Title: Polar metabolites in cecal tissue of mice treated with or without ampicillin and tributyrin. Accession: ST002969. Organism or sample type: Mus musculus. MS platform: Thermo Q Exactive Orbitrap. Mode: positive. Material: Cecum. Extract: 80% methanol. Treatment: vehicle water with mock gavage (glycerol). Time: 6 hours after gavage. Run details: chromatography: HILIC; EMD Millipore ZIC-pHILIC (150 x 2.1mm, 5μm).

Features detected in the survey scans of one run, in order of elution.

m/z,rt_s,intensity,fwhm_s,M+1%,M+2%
246.108,743,9.3e4,25,-,-
215.139,743,6.1e4,37,-,-
91.095,743,5.6e4,62,-,-
157.061,745,1.9e5,16,-,-
289.139,745,1.7e5,18,-,-
72.982,745,1.7e5,31,-,-
283.165,745,1.0e5,12,-,-
178.099,745,9.9e4,18,-,-
239.150,745,8.6e4,14,-,-
205.118,745,5.5e4,21,-,-
148.076,745,5.4e4,8,-,-
62.982,745,5.4e4,60,-,-
838.165,746,1.2e5,16,33,11
204.098,747,6.9e5,12,7,-
132.065,747,2.0e5,18,-,-
210.080,747,1.2e5,14,-,-
78.956,747,1.1e5,70,-,-
189.106,747,8.1e4,16,-,-
351.202,747,7.9e4,12,-,-
227.223,747,6.9e4,31,-,-
160.901,747,6.9e4,37,-,-
161.073,747,6.7e4,16,-,-
388.190,749,6.1e5,23,16,-
146.980,749,2.2e5,72,-,-
197.089,749,1.8e5,16,-,-
112.076,749,1.5e5,16,-,-
190.082,749,7.4e4,16,-,-
96.044,749,7.0e4,64,-,-
91.058,749,6.0e4,18,-,-
560.246,749,5.6e4,18,26,-
172.072,751,6.0e5,12,7,18
213.063,751,2.6e5,16,-,-
130.086,751,2.6e5,38,-,-
176.092,751,1.3e5,49,-,-
158.045,751,1.0e5,12,-,-
156.077,751,9.4e4,21,-,-
158.081,751,7.1e4,29,-,-
129.102,751,6.9e4,19,-,-
180.086,751,6.6e4,29,-,-
137.065,751,6.2e4,29,-,-
110.071,751,5.6e4,64,-,-
467.251,751,3.1e5,14,24,4
173.092,753,5.8e5,19,-,-
189.123,753,3.3e5,16,-,-
276.196,753,3.2e5,18,22,-
194.102,753,2.9e5,16,-,-
163.133,753,2.7e5,72,-,-
175.071,753,2.6e5,16,-,-
228.087,753,2.2e5,14,-,-
226.107,753,1.3e5,27,-,-
95.060,753,1.1e5,70,-,-
133.105,753,6.8e4,35,-,-
361.208,753,6.6e4,16,-,-
87.055,753,6.4e4,27,-,-
94.929,753,6.4e4,60,-,-
250.128,753,5.6e4,23,-,-
135.101,755,3.2e5,56,-,-
182.092,755,2.9e5,16,-,-
202.107,755,1.9e5,14,-,-
177.087,755,9.1e4,12,-,-
242.102,755,7.0e4,19,-,-
90.976,755,6.7e4,62,-,-
210.076,755,6.3e4,23,-,-
160.097,755,5.7e4,18,-,-
271.129,755,5.4e4,12,-,-
295.165,757,3.2e5,16,16,-
81.045,757,1.3e5,16,-,-
155.010,759,4.5e5,16,-,-
252.144,759,2.0e5,16,-,-
260.149,759,1.8e5,16,-,-
225.112,759,1.8e5,14,15,-
100.039,759,1.5e5,21,-,-
198.974,759,8.7e4,14,-,-
176.992,759,7.6e4,14,-,-
226.180,759,6.2e4,31,-,-
106.075,759,6.1e4,25,-,-
263.074,761,5.0e5,16,12,-
74.096,761,4.1e5,119,-,-
243.123,761,3.9e5,14,-,-
172.133,761,3.8e5,35,-,-
279.048,761,2.7e5,16,-,-
147.076,761,2.7e5,29,-,-
162.076,761,1.5e5,19,-,-
281.078,761,1.0e5,14,-,-
218.114,761,1.0e5,16,-,-
172.037,761,1.0e5,14,-,-
265.105,761,9.3e4,14,-,-
406.132,761,8.7e4,16,-,-
220.118,761,8.5e4,16,-,-
422.106,761,7.6e4,23,-,-
87.063,761,6.5e4,18,-,-
256.166,761,6.3e4,25,-,-
214.948,761,5.8e4,16,-,-
239.139,763,5.7e5,31,-,-
195.077,763,1.2e5,12,-,-
92.070,763,7.7e4,19,-,-
214.083,763,7.1e4,12,-,-
209.069,763,6.6e4,18,-,-
345.188,763,6.6e4,16,-,-
236.150,763,6.5e4,14,-,-
260.160,763,6.1e4,16,-,-
214.119,763,5.4e4,16,-,-
206.102,765,1.8e5,14,-,-
203.139,765,1.4e5,12,-,-
248.113,765,8.4e4,14,-,-
194.085,767,5.6e5,72,-,-
74.071,767,3.2e5,19,-,-
244.129,767,2.7e5,14,-,-
229.118,767,2.4e5,21,-,-
159.076,767,2.0e5,14,-,-
124.999,767,1.3e5,8,-,-
234.133,767,1.1e5,12,-,-
241.155,767,1.0e5,35,-,-
338.342,767,8.0e4,25,-,-
487.280,767,9.2e4,12,24,-
247.140,769,1.4e5,11,-,-
138.600,769,1.2e5,8,-,-
84.056,769,7.9e4,41,-,-
113.034,769,7.4e4,14,-,-
491.180,769,5.3e5,9,17,-
507.154,769,3.0e5,9,17,12
596.217,769,2.6e5,11,26,8
98.984,770,2.2e5,8,-,-
218.102,770,1.9e5,11,-,-
326.085,770,1.1e5,8,-,-
113.071,770,7.3e4,66,-,-
701.245,771,6.4e4,8,-,-
469.198,773,6.6e5,15,17,-
446.159,773,6.5e5,13,14,4
748.282,773,3.7e5,9,27,7
445.163,773,1.7e5,13,-,-
537.697,773,1.5e5,9,-,-
764.256,773,9.8e4,9,-,-
533.294,773,9.3e4,11,21,-
631.742,773,8.8e4,7,54,-
642.232,773,7.7e4,11,68,-
583.188,773,6.6e4,13,-,-
361.087,774,4.8e5,19,-,-
245.114,774,3.0e5,13,-,-
305.084,774,2.8e5,6,-,-
269.095,774,2.6e5,8,-,-
397.646,774,2.3e5,8,-,-
336.087,774,2.1e5,9,-,-
115.069,774,1.7e5,8,-,-
665.745,774,5.8e5,9,53,-
673.732,774,2.9e5,9,52,-
534.186,774,2.4e5,11,39,-
619.186,774,1.6e5,13,34,-
545.181,774,1.0e5,13,-,-
440.061,774,9.7e4,13,21,-
840.289,774,9.6e4,9,51,-
658.742,774,8.8e4,7,74,-
621.291,774,6.3e4,15,100,-
530.189,774,5.6e4,6,-,-
58.064,776,6.0e5,13,-,-
184.073,776,5.4e5,17,-,-
72.055,776,3.9e5,6,-,-
71.073,776,3.3e5,15,-,-
166.053,776,2.0e5,11,-,-
662.737,776,3.2e5,11,52,-
802.283,776,3.1e5,11,53,-
791.288,776,1.9e5,11,66,-
627.172,776,1.7e5,18,27,-
593.189,776,1.5e5,11,26,-
794.798,776,1.4e5,11,-,-
626.175,776,8.1e4,15,-,-
726.300,776,8.0e4,13,-,-
451.187,776,7.4e4,17,-,-
787.294,776,5.7e4,7,-,-
185.101,778,2.3e5,7,-,-
522.202,778,6.6e5,15,-,-
541.208,778,1.7e5,11,18,-
780.301,778,1.1e5,9,-,-
204.123,780,3.6e5,7,-,-
457.111,780,1.0e5,15,-,-
600.267,780,6.6e4,17,-,-
824.147,780,5.5e4,15,-,-
663.740,780,5.4e4,13,-,-
57.045,782,6.1e5,7,-,-
684.237,782,2.7e5,11,22,9
493.153,784,2.9e5,17,20,-
799.332,784,1.2e5,13,-,-
492.156,784,7.4e4,17,-,-
786.163,786,5.0e5,15,40,-
487.198,786,2.9e5,20,19,-
463.180,786,1.9e5,13,50,-
580.285,786,6.8e4,17,25,-
744.300,786,6.2e4,17,-,-
558.205,787,7.9e4,19,22,-
845.403,787,5.5e4,9,62,-
542.232,789,3.5e5,19,20,3
782.387,789,2.4e5,13,29,9
673.301,789,1.7e5,17,28,-
689.273,789,7.6e4,17,27,12
61.040,791,2.0e5,8,-,-
804.369,791,9.8e4,15,31,-
86.060,793,2.8e5,9,-,-
656.354,793,2.0e5,11,25,5
787.423,793,1.3e5,11,37,-
264.143,795,5.8e5,15,-,-
249.156,795,4.8e5,19,-,-
588.110,795,2.8e5,13,19,5
678.336,795,1.8e5,9,27,4
809.405,795,1.6e5,9,30,-
825.379,795,1.3e5,11,29,14
547.268,795,8.7e4,13,14,-
547.253,795,8.7e4,9,40,25
694.310,795,8.5e4,9,21,11
285.128,796,3.9e5,11,-,-
115.050,798,5.5e5,26,-,-
343.164,800,6.0e5,13,-,-
132.110,800,3.5e5,8,-,-
217.129,806,4.6e5,13,-,-
164.029,806,1.5e5,8,-,-
450.213,806,5.7e4,11,18,-
131.081,808,6.8e5,17,-,-
94.062,808,4.7e5,15,-,-
250.051,808,4.5e5,25,-,-
91.052,808,4.0e5,13,-,-
83.060,808,3.8e5,330,-,-
160.076,808,2.8e5,25,-,-
202.082,808,2.5e5,10,-,-
271.129,808,2.1e5,10,-,-
249.144,808,1.7e5,10,-,-
121.062,808,1.2e5,11,-,-
286.139,808,1.1e5,15,-,-
868.175,808,6.0e4,15,36,9
198.087,810,4.4e5,13,-,-
140.034,810,4.3e5,21,-,-
234.077,810,3.0e5,23,-,-
95.060,810,2.7e5,36,-,-
144.982,810,2.5e5,11,-,-
60.044,810,1.9e5,25,-,-
177.102,810,1.7e5,27,-,-
261.055,810,1.6e5,15,-,-
260.114,810,1.4e5,8,-,-
146.980,810,1.4e5,10,-,-
328.187,810,1.2e5,11,-,-
372.141,810,6.8e4,8,-,-
56.050,812,3.9e5,21,-,-
188.092,812,2.4e5,10,-,-
194.117,812,1.7e5,40,-,-
158.081,812,1.4e5,6,-,-
107.065,812,1.3e5,13,-,-
224.113,812,8.2e4,27,-,-
143.045,814,1.9e5,15,-,-
164.085,814,1.6e5,10,-,-
161.111,814,1.3e5,13,-,-
170.092,814,1.0e5,32,-,-
166.086,814,1.0e5,15,-,-
204.098,814,8.1e4,19,-,-
153.033,814,6.9e4,17,-,-
95.085,814,6.3e4,8,-,-
135.084,814,5.8e4,17,-,-
262.128,815,6.4e5,15,13,-
125.071,815,1.4e5,31,-,-
162.112,815,9.4e4,21,-,-
172.097,815,8.7e4,23,-,-
291.021,815,8.7e4,13,-,-
232.093,815,7.8e4,13,-,-
302.087,815,7.7e4,10,-,-
60.056,815,6.8e4,25,-,-
195.123,815,6.8e4,8,-,-
98.071,815,5.7e4,21,-,-
147.113,815,5.3e4,23,-,-
114.091,817,4.3e5,29,-,-
269.040,817,2.9e5,15,-,-
194.033,817,1.8e5,17,-,-
180.086,817,1.6e5,27,-,-
124.039,817,1.2e5,29,-,-
82.052,817,1.1e5,11,-,-
89.079,817,1.1e5,34,-,-
226.082,817,1.0e5,13,-,-
70.065,817,9.5e4,31,-,-
58.065,817,9.3e4,6,-,-
151.096,817,9.0e4,25,-,-
264.144,817,8.8e4,15,-,-
144.066,817,8.6e4,23,-,-
173.021,817,8.0e4,10,-,-
181.008,817,7.9e4,13,-,-
385.129,817,7.9e4,21,-,-
301.102,817,7.5e4,8,-,-
112.076,817,7.0e4,19,-,-
226.107,817,6.7e4,15,-,-
145.097,817,6.4e4,17,-,-
98.984,817,6.2e4,15,-,-
238.155,817,6.1e4,17,-,-
152.071,817,5.6e4,17,-,-
157.074,819,4.4e5,25,-,-
178.059,819,4.0e5,19,-,-
229.118,819,3.7e5,27,-,-
236.113,819,2.3e5,17,-,-
156.032,819,1.5e5,11,-,-
361.171,819,1.4e5,15,-,-
230.186,819,1.2e5,13,-,-
218.102,819,1.1e5,27,-,-
196.073,819,1.1e5,25,-,-
285.013,819,9.8e4,15,-,-
275.135,819,7.2e4,13,-,-
183.043,819,7.1e4,11,-,-
81.045,819,7.0e4,21,-,-
245.150,819,6.7e4,11,-,-
278.211,819,6.4e4,23,-,-
126.066,819,6.2e4,11,-,-
241.082,819,6.1e4,15,-,-
296.116,819,5.8e4,21,-,-
105.110,819,5.5e4,8,-,-
572.196,820,5.6e4,15,28,-
112.087,821,6.1e5,36,-,-
192.086,821,2.7e5,23,-,-
146.081,821,2.3e5,31,-,-
101.115,821,7.5e4,17,-,-
170.081,821,7.2e4,27,-,-
294.118,821,6.6e4,17,-,-
187.070,821,6.6e4,13,-,-
126.055,821,6.5e4,21,-,-
103.050,821,5.8e4,17,-,-
810.134,822,1.3e5,15,29,12
622.789,822,6.6e4,17,57,-
261.108,823,4.3e5,13,10,-
132.066,823,4.0e5,11,-,-
135.101,823,3.2e5,98,-,-
404.168,823,2.5e5,13,19,-
118.079,823,2.2e5,23,-,-
235.092,823,1.8e5,11,-,-
139.098,823,1.7e5,34,-,-
82.052,823,1.2e5,15,-,-
210.076,823,1.1e5,13,-,-
185.056,823,9.4e4,11,-,-
155.107,823,8.7e4,25,-,-
64.016,823,8.6e4,23,-,-
103.086,823,7.7e4,23,-,-
142.086,823,7.6e4,21,-,-
230.114,823,7.1e4,17,-,-
245.113,823,7.0e4,19,-,-
332.097,823,6.7e4,17,-,-
240.087,823,6.5e4,19,-,-
182.081,823,6.0e4,13,-,-
127.050,823,5.9e4,19,-,-
191.103,825,4.4e5,15,-,-
259.092,825,3.8e5,13,-,-
122.081,825,2.6e5,31,-,-
279.119,825,1.8e5,13,-,-
191.164,825,1.6e5,38,-,-
244.191,825,1.4e5,31,-,-
304.161,825,1.3e5,15,-,-
277.199,825,1.1e5,23,-,-
117.066,825,1.0e5,29,-,-
219.097,825,9.4e4,15,-,-
220.118,825,8.6e4,13,-,-
76.076,825,7.8e4,25,-,-
139.050,825,7.7e4,25,-,-
213.087,825,6.9e4,8,-,-
306.118,825,6.3e4,10,-,-
192.050,825,6.2e4,11,-,-
261.120,825,6.0e4,11,-,-
302.135,825,5.5e4,11,-,-
214.071,825,5.4e4,17,-,-
365.105,827,3.9e5,11,-,-
92.016,827,3.0e5,13,-,-
169.036,827,1.8e5,10,-,-
381.079,827,1.6e5,11,-,-
112.050,827,1.5e5,34,-,-
228.098,827,1.5e5,13,-,-
232.081,827,1.4e5,17,-,-
253.122,827,1.1e5,21,-,-
264.108,827,1.0e5,13,-,-
256.165,827,7.2e4,19,-,-
121.105,827,7.1e4,25,-,-
207.159,827,6.9e4,17,-,-
158.084,827,6.2e4,13,-,-
102.066,827,6.1e4,19,-,-
110.060,827,6.0e4,15,-,-
80.948,827,5.6e4,10,-,-
168.096,827,5.3e4,19,-,-
713.068,827,6.7e4,11,6,85
711.070,827,5.9e4,11,13,-
328.114,829,5.1e5,13,15,-
276.196,829,4.5e5,31,-,-
174.076,829,2.0e5,32,-,-
360.150,829,1.7e5,13,-,-
89.071,829,1.4e5,27,-,-
163.978,829,1.4e5,13,-,-
111.055,829,1.4e5,42,-,-
148.060,829,1.2e5,11,-,-
308.091,829,1.2e5,13,-,-
240.142,829,1.1e5,23,-,-
117.102,829,1.1e5,27,-,-
282.118,829,1.0e5,11,-,-
244.118,829,9.4e4,21,-,-
308.134,829,9.4e4,15,-,-
226.071,829,8.8e4,15,-,-
157.097,829,8.7e4,21,-,-
174.087,829,8.4e4,21,-,-
226.180,829,8.4e4,23,-,-
192.065,829,7.3e4,13,-,-
272.124,829,6.6e4,8,-,-
344.090,829,6.6e4,13,-,-
173.128,829,6.1e4,19,-,-
87.055,829,6.0e4,19,-,-
